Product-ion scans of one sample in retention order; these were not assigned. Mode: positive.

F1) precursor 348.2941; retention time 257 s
[199.049, 3]
[226.216, 5]
[228.230, 3]
[233.104, 4]
[241.162, 3]
[249.166, 4]
[254.214, 4]
[255.067, 4]
[256.232, 58]
[257.229, 8]
[259.093, 5]
[293.090, 5]
[323.093, 3]
[329.026, 3]
[329.126, 3]
[341.156, 3]
[346.297, 8]
[348.293, 100]

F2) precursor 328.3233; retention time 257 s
[207.099, 4]
[223.118, 4]
[227.060, 4]
[232.102, 5]
[233.064, 4]
[245.028, 4]
[247.136, 4]
[263.116, 4]
[278.977, 5]
[284.293, 4]
[290.119, 6]
[305.872, 4]
[308.307, 4]
[311.310, 4]
[321.139, 5]
[326.142, 5]
[326.308, 18]
[328.323, 100]

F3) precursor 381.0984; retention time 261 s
[212.249, 18]
[228.165, 45]
[242.178, 22]
[255.128, 22]
[257.154, 18]
[280.117, 29]
[290.214, 16]
[317.122, 19]
[330.010, 19]
[332.225, 21]
[337.156, 17]
[341.168, 37]
[348.305, 17]
[364.311, 18]
[365.319, 22]
[370.139, 17]
[379.203, 26]
[381.094, 100]

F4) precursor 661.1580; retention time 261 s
[149.032, 4]
[193.052, 32]
[194.056, 8]
[237.080, 63]
[238.087, 6]
[245.056, 4]
[305.166, 6]
[307.082, 4]
[349.196, 7]
[377.213, 4]
[405.171, 4]
[431.244, 3]
[437.095, 4]
[479.297, 4]
[658.141, 4]
[659.140, 41]
[659.319, 6]
[661.158, 100]

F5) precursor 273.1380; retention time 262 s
[148.990, 31]
[177.062, 33]
[197.006, 31]
[199.039, 27]
[209.083, 66]
[216.939, 27]
[222.103, 27]
[223.108, 53]
[227.034, 53]
[227.098, 53]
[229.169, 30]
[234.957, 100]
[236.101, 28]
[239.936, 39]
[241.110, 52]
[245.108, 48]
[263.086, 51]
[271.122, 45]

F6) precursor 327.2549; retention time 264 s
[158.200, 21]
[174.035, 14]
[185.043, 16]
[212.045, 17]
[217.195, 48]
[218.202, 40]
[223.097, 14]
[228.224, 17]
[233.107, 14]
[235.207, 47]
[247.073, 19]
[250.177, 14]
[252.164, 19]
[256.268, 17]
[257.261, 18]
[273.183, 14]
[309.245, 100]
[325.191, 18]

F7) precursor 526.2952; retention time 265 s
[156.041, 5]
[233.036, 4]
[264.134, 100]
[265.136, 6]
[272.130, 25]
[273.136, 6]
[275.045, 5]
[291.167, 6]
[293.058, 14]
[309.178, 9]
[311.068, 7]
[327.187, 8]
[365.228, 5]
[367.250, 5]
[508.282, 23]
[508.785, 15]
[509.287, 6]
[526.300, 4]

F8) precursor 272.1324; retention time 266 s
[183.072, 27]
[201.014, 31]
[203.037, 28]
[209.081, 33]
[215.100, 35]
[219.027, 100]
[227.022, 45]
[227.101, 33]
[228.186, 34]
[231.054, 29]
[233.191, 27]
[241.116, 52]
[246.083, 31]
[247.108, 32]
[252.113, 40]
[259.116, 46]
[261.109, 34]
[264.125, 38]

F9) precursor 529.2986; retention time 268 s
[527.283, 100]
[529.299, 67]

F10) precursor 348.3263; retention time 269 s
[212.989, 2]
[226.220, 4]
[228.229, 6]
[229.236, 3]
[239.088, 3]
[239.262, 3]
[240.266, 2]
[253.073, 3]
[256.267, 40]
[257.099, 2]
[257.270, 6]
[258.274, 2]
[262.088, 3]
[263.077, 2]
[312.323, 4]
[331.200, 3]
[346.310, 11]
[348.328, 100]

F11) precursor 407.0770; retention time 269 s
[212.029, 3]
[221.033, 3]
[227.060, 3]
[230.038, 7]
[239.038, 2]
[241.009, 2]
[264.146, 2]
[272.128, 12]
[289.151, 2]
[312.266, 2]
[360.078, 2]
[365.170, 3]
[366.176, 2]
[395.136, 2]
[403.274, 4]
[404.294, 8]
[405.250, 3]
[407.077, 100]

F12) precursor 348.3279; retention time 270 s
[196.014, 2]
[219.057, 2]
[226.218, 3]
[228.237, 9]
[238.262, 3]
[252.154, 2]
[254.247, 3]
[256.266, 47]
[257.270, 10]
[258.267, 2]
[261.109, 2]
[291.160, 2]
[309.134, 2]
[310.317, 2]
[312.328, 3]
[325.172, 2]
[346.312, 9]
[348.328, 100]

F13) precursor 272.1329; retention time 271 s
[177.016, 11]
[179.026, 11]
[181.059, 12]
[207.087, 13]
[209.021, 15]
[213.073, 20]
[223.211, 18]
[230.029, 12]
[237.081, 23]
[241.132, 12]
[244.111, 15]
[257.128, 11]
[259.073, 11]
[262.068, 13]
[263.134, 12]
[266.160, 11]
[270.228, 19]
[272.134, 100]

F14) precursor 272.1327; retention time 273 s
[171.083, 20]
[207.025, 21]
[207.108, 29]
[213.086, 32]
[215.091, 31]
[224.211, 29]
[226.158, 22]
[233.047, 21]
[234.966, 26]
[237.032, 38]
[238.093, 22]
[247.097, 20]
[255.093, 71]
[262.150, 30]
[263.039, 33]
[263.127, 29]
[268.104, 28]
[272.132, 100]

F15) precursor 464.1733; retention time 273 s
[244.118, 3]
[263.120, 5]
[272.131, 100]
[273.133, 7]
[307.161, 10]
[325.172, 9]
[326.169, 4]
[343.179, 14]

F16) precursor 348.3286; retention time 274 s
[226.221, 2]
[228.236, 5]
[229.236, 1]
[238.254, 2]
[240.273, 3]
[254.253, 1]
[256.267, 35]
[257.269, 6]
[258.274, 1]
[312.332, 1]
[346.315, 7]
[348.329, 100]

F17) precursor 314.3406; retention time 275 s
[158.195, 1]
[184.206, 1]
[186.226, 1]
[200.207, 1]
[202.221, 2]
[226.218, 3]
[279.200, 1]
[312.328, 23]
[314.340, 100]

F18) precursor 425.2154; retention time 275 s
[211.094, 4]
[215.133, 4]
[235.077, 4]
[265.079, 4]
[272.131, 14]
[307.175, 4]
[309.172, 8]
[311.157, 4]
[325.175, 7]
[327.196, 5]
[336.155, 4]
[337.158, 5]
[343.177, 6]
[381.162, 4]
[385.191, 4]
[422.288, 4]
[423.232, 7]
[425.217, 100]

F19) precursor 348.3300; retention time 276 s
[228.234, 3]
[238.256, 2]
[240.271, 2]
[254.255, 3]
[256.267, 38]
[257.272, 8]
[346.312, 12]
[348.328, 100]

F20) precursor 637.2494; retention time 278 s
[193.051, 9]
[233.042, 7]
[237.077, 19]
[264.975, 20]
[277.073, 10]
[282.983, 18]
[300.993, 19]
[307.182, 7]
[319.194, 21]
[337.207, 22]
[355.222, 6]
[425.083, 21]
[426.094, 9]
[563.369, 6]
[619.247, 100]
[620.254, 30]
[621.252, 20]
[635.244, 30]

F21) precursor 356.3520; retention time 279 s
[205.104, 3]
[211.060, 4]
[225.182, 3]
[257.209, 3]
[262.190, 3]
[272.131, 3]
[304.213, 3]
[317.099, 4]
[318.286, 3]
[319.114, 3]
[325.658, 3]
[337.165, 3]
[339.022, 3]
[343.177, 3]
[353.199, 3]
[354.251, 5]
[354.341, 13]
[356.354, 100]

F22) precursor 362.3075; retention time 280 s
[225.187, 25]
[245.068, 3]
[253.238, 4]
[254.248, 7]
[256.265, 5]
[258.287, 3]
[268.235, 4]
[270.242, 24]
[271.122, 3]
[271.253, 3]
[291.201, 3]
[322.137, 3]
[327.156, 4]
[358.369, 3]
[359.186, 3]
[359.373, 9]
[360.292, 13]
[362.308, 100]

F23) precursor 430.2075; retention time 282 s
[219.054, 17]
[249.079, 19]
[250.093, 13]
[263.125, 13]
[279.141, 31]
[287.084, 14]
[297.094, 58]
[307.183, 14]
[325.172, 18]
[335.199, 14]
[343.178, 22]
[353.210, 14]
[367.176, 25]
[371.201, 28]
[389.223, 100]
[390.221, 28]
[403.165, 19]
[428.374, 17]

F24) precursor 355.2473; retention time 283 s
[153.134, 6]
[162.096, 6]
[200.207, 7]
[238.969, 6]
[239.098, 8]
[241.064, 7]
[284.304, 7]
[289.150, 7]
[291.878, 6]
[298.322, 12]
[303.147, 6]
[312.327, 7]
[318.272, 6]
[331.215, 6]
[346.207, 6]
[352.245, 7]
[353.212, 8]
[355.246, 100]

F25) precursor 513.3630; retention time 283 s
[149.030, 14]
[193.053, 16]
[251.195, 11]
[279.233, 31]
[299.246, 11]
[307.233, 20]
[335.194, 12]
[338.280, 11]
[339.258, 100]
[340.256, 22]
[364.319, 22]
[367.178, 14]
[454.323, 38]
[455.321, 13]
[470.109, 13]
[510.315, 13]
[511.162, 69]
[511.292, 26]

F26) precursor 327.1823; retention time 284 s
[171.163, 14]
[187.916, 13]
[189.168, 25]
[205.917, 16]
[210.054, 14]
[229.069, 16]
[240.074, 16]
[241.113, 13]
[247.204, 18]
[249.162, 13]
[251.120, 13]
[265.232, 22]
[267.070, 16]
[270.241, 18]
[293.208, 28]
[323.142, 20]
[325.188, 33]
[327.182, 100]

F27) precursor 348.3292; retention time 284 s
[238.255, 3]
[240.270, 3]
[254.250, 35]
[255.254, 6]
[256.266, 34]
[257.269, 7]
[346.314, 77]
[348.329, 100]

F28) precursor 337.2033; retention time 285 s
[157.104, 6]
[185.095, 8]
[197.051, 8]
[201.053, 7]
[209.085, 8]
[233.071, 7]
[243.109, 8]
[245.077, 14]
[259.095, 15]
[269.153, 7]
[279.137, 7]
[283.080, 10]
[290.887, 6]
[293.135, 7]
[294.093, 7]
[334.270, 8]
[335.208, 15]
[337.204, 100]

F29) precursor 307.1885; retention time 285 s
[179.049, 12]
[185.052, 13]
[219.177, 12]
[227.065, 21]
[227.130, 13]
[233.064, 16]
[243.109, 14]
[246.067, 25]
[259.114, 16]
[260.213, 12]
[266.284, 13]
[270.273, 11]
[281.114, 19]
[283.134, 12]
[297.144, 20]
[303.014, 15]
[305.168, 24]
[307.189, 100]

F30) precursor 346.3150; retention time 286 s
[226.219, 2]
[228.235, 1]
[238.255, 1]
[240.270, 2]
[254.251, 40]
[255.255, 6]
[256.267, 21]
[257.271, 2]
[346.314, 100]

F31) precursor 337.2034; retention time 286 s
[161.100, 7]
[232.073, 7]
[234.126, 8]
[241.050, 6]
[255.128, 7]
[258.918, 10]
[272.131, 7]
[279.132, 8]
[295.226, 7]
[307.162, 14]
[311.129, 7]
[315.150, 7]
[316.139, 8]
[317.921, 7]
[333.155, 11]
[334.278, 12]
[335.211, 26]
[337.202, 100]

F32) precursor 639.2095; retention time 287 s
[193.053, 13]
[215.131, 32]
[216.131, 9]
[233.046, 8]
[237.078, 26]
[238.083, 4]
[277.071, 24]
[278.074, 5]
[351.209, 4]
[353.201, 7]
[425.084, 65]
[426.089, 12]
[429.157, 4]
[430.159, 4]
[635.247, 6]
[636.249, 12]
[637.246, 14]
[639.211, 100]

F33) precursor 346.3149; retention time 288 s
[226.221, 2]
[228.235, 1]
[238.255, 1]
[240.271, 3]
[254.251, 38]
[255.255, 7]
[256.267, 20]
[257.270, 2]
[344.302, 1]
[346.315, 100]

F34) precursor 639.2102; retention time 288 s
[193.054, 8]
[215.131, 18]
[233.043, 5]
[237.080, 21]
[277.070, 15]
[278.076, 3]
[321.201, 3]
[355.212, 3]
[371.194, 2]
[425.086, 46]
[426.091, 13]
[429.153, 4]
[635.237, 5]
[636.245, 8]
[636.432, 3]
[637.238, 6]
[637.378, 3]
[639.210, 100]

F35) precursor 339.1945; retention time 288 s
[189.094, 16]
[211.102, 15]
[212.083, 15]
[224.217, 16]
[227.060, 16]
[248.034, 17]
[251.183, 14]
[253.207, 20]
[273.099, 15]
[277.070, 19]
[287.203, 15]
[307.154, 24]
[311.168, 16]
[319.223, 17]
[321.170, 15]
[329.180, 25]
[337.207, 100]
[339.197, 77]

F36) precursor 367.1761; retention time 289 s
[186.103, 16]
[198.090, 17]
[241.075, 19]
[253.177, 16]
[256.264, 27]
[275.051, 24]
[283.091, 21]
[286.151, 75]
[298.162, 20]
[303.153, 41]
[331.180, 18]
[335.185, 34]
[341.168, 28]
[353.201, 38]
[357.181, 17]
[364.318, 100]
[365.201, 36]
[365.317, 46]

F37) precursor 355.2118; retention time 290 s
[235.083, 2]
[241.075, 2]
[246.147, 2]
[250.081, 2]
[259.176, 2]
[286.037, 2]
[293.142, 2]
[303.150, 2]
[307.159, 2]
[315.149, 2]
[316.657, 2]
[317.963, 2]
[318.099, 2]
[340.161, 2]
[341.173, 2]
[352.217, 4]
[353.205, 4]
[355.213, 100]

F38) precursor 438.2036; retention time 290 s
[223.080, 28]
[227.063, 75]
[232.015, 31]
[232.083, 20]
[245.072, 40]
[248.094, 25]
[263.090, 40]
[272.131, 41]
[283.240, 100]
[304.100, 80]
[307.156, 25]
[325.172, 44]
[331.219, 20]
[343.180, 58]
[344.161, 22]
[367.177, 28]
[435.245, 25]
[436.278, 26]

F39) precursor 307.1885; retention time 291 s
[181.033, 13]
[198.135, 19]
[211.029, 14]
[213.123, 14]
[219.177, 15]
[223.120, 15]
[245.068, 17]
[255.210, 13]
[260.193, 13]
[267.117, 16]
[268.118, 14]
[286.154, 13]
[291.198, 28]
[292.196, 29]
[295.143, 16]
[303.136, 17]
[305.169, 100]
[307.187, 82]

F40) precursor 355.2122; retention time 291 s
[169.126, 3]
[175.029, 2]
[213.114, 2]
[227.072, 4]
[235.073, 2]
[247.109, 2]
[247.208, 2]
[267.153, 2]
[275.214, 2]
[305.170, 2]
[308.229, 2]
[318.284, 3]
[319.131, 2]
[323.158, 3]
[334.174, 2]
[352.226, 3]
[353.208, 4]
[355.214, 100]

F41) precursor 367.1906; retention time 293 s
[202.066, 5]
[236.130, 5]
[240.272, 8]
[254.250, 10]
[256.266, 8]
[258.287, 8]
[264.136, 5]
[275.090, 6]
[303.141, 5]
[309.181, 6]
[325.173, 6]
[327.191, 10]
[341.151, 5]
[359.171, 7]
[364.315, 36]
[365.199, 18]
[365.319, 11]
[367.194, 100]

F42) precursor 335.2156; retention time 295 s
[165.999, 32]
[168.042, 32]
[209.055, 27]
[220.077, 33]
[233.082, 28]
[245.081, 38]
[245.877, 34]
[247.870, 36]
[253.080, 32]
[257.189, 28]
[258.053, 31]
[272.141, 26]
[287.143, 27]
[312.925, 27]
[323.172, 31]
[326.176, 34]
[332.155, 26]
[333.202, 100]

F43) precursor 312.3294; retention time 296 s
[186.225, 1]
[200.208, 1]
[310.236, 1]
[312.329, 100]

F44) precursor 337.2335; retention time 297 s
[167.035, 2]
[216.046, 1]
[224.150, 1]
[228.075, 2]
[230.029, 2]
[233.115, 2]
[233.220, 2]
[263.079, 2]
[271.147, 2]
[272.118, 2]
[294.930, 1]
[298.301, 2]
[309.181, 2]
[312.936, 2]
[319.229, 2]
[325.179, 2]
[335.217, 13]
[337.235, 100]

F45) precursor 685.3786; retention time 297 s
[309.249, 3]
[337.237, 2]
[342.168, 2]
[415.157, 10]
[416.156, 3]
[417.113, 2]
[465.321, 2]
[505.311, 2]
[511.292, 10]
[512.292, 3]
[513.293, 1]
[523.324, 2]
[667.369, 4]
[668.370, 2]
[669.374, 1]
[681.463, 2]
[683.354, 4]
[685.381, 100]

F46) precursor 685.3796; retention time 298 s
[279.083, 1]
[309.245, 3]
[343.173, 1]
[371.186, 1]
[415.159, 14]
[416.158, 2]
[417.120, 1]
[431.128, 2]
[493.298, 2]
[511.288, 7]
[512.293, 1]
[523.325, 2]
[667.368, 7]
[668.372, 3]
[669.380, 1]
[682.431, 2]
[683.367, 5]
[685.380, 100]

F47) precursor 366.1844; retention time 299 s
[243.100, 17]
[245.074, 43]
[254.251, 25]
[255.250, 21]
[256.266, 22]
[257.266, 18]
[258.283, 20]
[272.132, 47]
[279.169, 17]
[281.142, 26]
[291.192, 21]
[307.166, 27]
[319.100, 16]
[325.178, 19]
[332.167, 15]
[363.208, 17]
[363.303, 19]
[364.317, 100]

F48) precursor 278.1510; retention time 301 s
[174.987, 11]
[187.034, 8]
[193.054, 10]
[194.954, 13]
[200.953, 7]
[204.083, 12]
[213.132, 12]
[215.185, 11]
[234.961, 7]
[236.052, 8]
[243.146, 9]
[245.178, 11]
[249.066, 11]
[259.186, 9]
[260.265, 8]
[265.069, 10]
[274.917, 8]
[276.264, 100]

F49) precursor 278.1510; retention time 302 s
[171.088, 10]
[184.207, 35]
[198.929, 15]
[201.044, 18]
[209.048, 10]
[217.040, 13]
[228.908, 11]
[231.084, 10]
[232.044, 10]
[234.955, 16]
[237.140, 13]
[239.159, 15]
[248.121, 10]
[253.086, 13]
[253.969, 10]
[258.135, 14]
[272.036, 12]
[276.270, 100]

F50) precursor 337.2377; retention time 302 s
[205.058, 6]
[211.053, 5]
[229.150, 8]
[245.074, 6]
[255.129, 6]
[262.718, 6]
[276.905, 8]
[277.191, 8]
[283.080, 6]
[288.068, 7]
[289.064, 7]
[290.151, 8]
[307.161, 6]
[324.119, 6]
[328.206, 6]
[334.264, 9]
[335.220, 69]
[337.235, 100]

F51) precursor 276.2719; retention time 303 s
[173.053, 2]
[184.206, 14]
[185.139, 3]
[187.078, 2]
[209.105, 3]
[214.148, 3]
[217.905, 4]
[223.063, 2]
[227.060, 2]
[227.176, 2]
[234.955, 8]
[236.951, 2]
[248.091, 3]
[258.714, 2]
[259.063, 2]
[263.078, 2]
[270.210, 4]
[276.269, 100]

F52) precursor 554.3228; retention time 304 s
[279.149, 45]
[286.150, 100]
[287.149, 28]
[293.058, 28]
[305.184, 32]
[319.189, 31]
[343.186, 27]
[347.204, 30]
[350.175, 35]
[359.234, 28]
[369.184, 31]
[393.256, 38]
[445.130, 28]
[511.293, 42]
[536.308, 44]
[551.304, 40]
[552.272, 49]
[552.360, 35]

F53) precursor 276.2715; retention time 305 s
[146.025, 3]
[163.080, 3]
[172.123, 3]
[184.210, 12]
[185.200, 3]
[186.225, 4]
[193.045, 3]
[198.997, 3]
[204.101, 3]
[221.922, 3]
[233.064, 4]
[235.122, 3]
[235.944, 3]
[245.083, 5]
[252.968, 3]
[253.116, 3]
[263.080, 5]
[276.269, 100]

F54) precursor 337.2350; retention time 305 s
[161.132, 3]
[210.914, 3]
[213.989, 4]
[228.243, 3]
[230.255, 3]
[239.101, 4]
[250.114, 3]
[274.227, 4]
[289.129, 3]
[293.180, 3]
[311.191, 3]
[312.930, 3]
[319.112, 5]
[325.181, 4]
[331.139, 4]
[334.219, 7]
[335.222, 36]
[337.239, 100]

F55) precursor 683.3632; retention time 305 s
[291.199, 2]
[337.235, 3]
[349.174, 1]
[350.170, 2]
[352.213, 1]
[353.221, 1]
[367.212, 1]
[385.203, 2]
[389.149, 1]
[415.157, 10]
[416.163, 2]
[445.146, 1]
[509.275, 13]
[510.281, 4]
[521.314, 2]
[679.454, 1]
[681.370, 3]
[683.365, 100]

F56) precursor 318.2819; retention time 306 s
[209.048, 4]
[223.073, 6]
[226.206, 5]
[227.060, 5]
[229.092, 4]
[241.023, 4]
[253.116, 4]
[263.166, 5]
[273.199, 4]
[277.138, 4]
[281.110, 6]
[299.143, 4]
[299.893, 6]
[302.282, 4]
[314.348, 7]
[315.346, 100]
[316.356, 21]
[318.279, 51]

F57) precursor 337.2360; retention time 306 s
[179.109, 2]
[199.065, 2]
[209.052, 3]
[225.108, 2]
[229.005, 3]
[235.122, 2]
[247.084, 2]
[264.189, 2]
[265.183, 2]
[281.214, 2]
[287.073, 2]
[295.044, 2]
[302.260, 2]
[325.179, 3]
[329.165, 2]
[334.269, 3]
[335.218, 35]
[337.236, 100]

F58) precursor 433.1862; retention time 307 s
[171.139, 6]
[207.054, 4]
[225.163, 3]
[231.060, 3]
[233.045, 11]
[235.128, 5]
[243.161, 12]
[256.005, 3]
[263.057, 19]
[263.177, 3]
[275.115, 4]
[281.153, 3]
[340.276, 5]
[347.187, 4]
[387.177, 4]
[429.309, 4]
[430.343, 3]
[433.184, 100]

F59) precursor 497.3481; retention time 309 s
[227.132, 68]
[230.253, 28]
[245.141, 100]
[272.134, 33]
[286.149, 22]
[307.148, 22]
[309.243, 74]
[310.246, 23]
[321.144, 29]
[325.175, 42]
[343.183, 64]
[350.204, 30]
[367.185, 26]
[369.188, 38]
[391.149, 26]
[479.336, 39]
[494.275, 30]
[495.293, 43]

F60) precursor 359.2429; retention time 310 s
[149.060, 1]
[198.189, 1]
[216.196, 1]
[226.216, 2]
[227.066, 2]
[245.072, 5]
[258.120, 2]
[263.086, 1]
[269.108, 2]
[297.227, 2]
[339.186, 1]
[343.192, 2]
[344.184, 1]
[356.199, 2]
[356.354, 33]
[357.197, 1]
[357.359, 10]
[359.243, 100]

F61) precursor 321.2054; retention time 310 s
[179.032, 5]
[213.142, 8]
[218.093, 6]
[227.089, 6]
[242.212, 5]
[243.096, 5]
[245.078, 13]
[247.208, 6]
[264.142, 6]
[271.080, 7]
[284.293, 6]
[287.277, 8]
[294.235, 7]
[315.139, 6]
[317.162, 7]
[318.283, 41]
[319.280, 24]
[321.207, 100]

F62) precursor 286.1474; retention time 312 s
[158.192, 22]
[171.079, 51]
[187.095, 22]
[201.098, 30]
[205.119, 59]
[213.135, 32]
[214.124, 55]
[215.110, 31]
[237.041, 23]
[247.118, 38]
[252.239, 22]
[255.088, 37]
[268.304, 22]
[271.143, 28]
[273.103, 25]
[279.232, 26]
[284.298, 61]
[286.148, 100]

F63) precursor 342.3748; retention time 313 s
[184.207, 2]
[186.227, 2]
[202.219, 1]
[254.251, 9]
[307.160, 1]
[325.180, 1]
[339.195, 1]
[340.361, 4]
[342.375, 100]

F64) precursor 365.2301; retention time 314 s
[193.080, 3]
[210.220, 3]
[213.039, 2]
[227.210, 4]
[230.235, 3]
[240.241, 4]
[254.255, 4]
[261.037, 3]
[293.099, 4]
[307.162, 3]
[327.198, 3]
[346.302, 3]
[349.164, 3]
[352.354, 3]
[362.308, 18]
[363.175, 4]
[363.309, 8]
[365.229, 100]

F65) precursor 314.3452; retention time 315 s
[186.227, 1]
[296.332, 1]
[312.329, 24]
[314.345, 100]

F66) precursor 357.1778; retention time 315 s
[199.064, 7]
[209.049, 18]
[210.057, 10]
[226.223, 8]
[227.060, 40]
[245.072, 57]
[255.093, 14]
[261.138, 9]
[263.085, 35]
[272.131, 33]
[276.154, 18]
[307.161, 45]
[308.173, 19]
[325.172, 75]
[326.175, 25]
[343.181, 100]
[344.178, 22]
[354.342, 37]

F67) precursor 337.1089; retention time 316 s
[179.001, 2]
[197.013, 2]
[215.026, 6]
[226.216, 1]
[228.089, 1]
[230.187, 1]
[234.087, 1]
[244.181, 1]
[249.046, 1]
[267.061, 1]
[269.184, 1]
[271.137, 1]
[279.169, 1]
[286.124, 1]
[302.268, 2]
[317.224, 2]
[335.218, 8]
[337.107, 100]

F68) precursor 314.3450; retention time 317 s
[149.064, 3]
[155.146, 1]
[186.226, 1]
[296.334, 1]
[312.327, 13]
[314.345, 100]

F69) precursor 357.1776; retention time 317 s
[199.069, 9]
[209.048, 16]
[227.062, 20]
[241.106, 10]
[245.075, 24]
[256.096, 9]
[263.087, 18]
[272.131, 21]
[273.122, 13]
[276.148, 10]
[307.160, 39]
[308.163, 10]
[325.173, 81]
[326.173, 15]
[343.179, 100]
[344.184, 10]
[354.338, 44]
[355.340, 30]

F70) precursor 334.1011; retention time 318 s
[149.061, 6]
[160.995, 37]
[179.005, 37]
[197.016, 51]
[198.024, 4]
[215.025, 100]
[216.031, 5]
[233.035, 4]
[241.046, 6]
[249.048, 29]
[250.052, 5]
[267.056, 31]
[268.061, 5]
[281.121, 4]
[285.068, 34]
[319.049, 5]
[327.057, 10]
[334.101, 10]

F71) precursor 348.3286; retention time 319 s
[211.209, 15]
[212.237, 5]
[238.257, 3]
[240.271, 10]
[254.251, 38]
[255.255, 5]
[256.267, 11]
[346.313, 88]
[348.328, 100]

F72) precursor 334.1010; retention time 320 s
[149.063, 17]
[160.997, 27]
[161.994, 6]
[179.004, 56]
[197.016, 77]
[215.026, 100]
[216.034, 13]
[249.047, 47]
[250.055, 7]
[251.048, 6]
[267.058, 54]
[268.061, 9]
[269.054, 7]
[285.065, 29]
[319.050, 11]
[327.057, 12]
[332.299, 8]
[334.100, 31]

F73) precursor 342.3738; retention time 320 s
[186.225, 3]
[254.251, 3]
[340.360, 55]
[342.376, 100]

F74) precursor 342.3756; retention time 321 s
[186.227, 3]
[200.206, 1]
[254.251, 2]
[340.360, 45]
[342.376, 100]

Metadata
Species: Cyanobacteria
Acquired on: microTOF LC
Preparation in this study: Crude extracts and 75% and 100% MeOH fractions after C8 chromatography; analysed by LC-MS on a microTOF LC instrument.
Sample: material: culture extract; setting: freshwater; method: microTOF LC
Dataset: Freshwater Cyanobacteria Crudes and Fractions University of Hawaii at Manoa
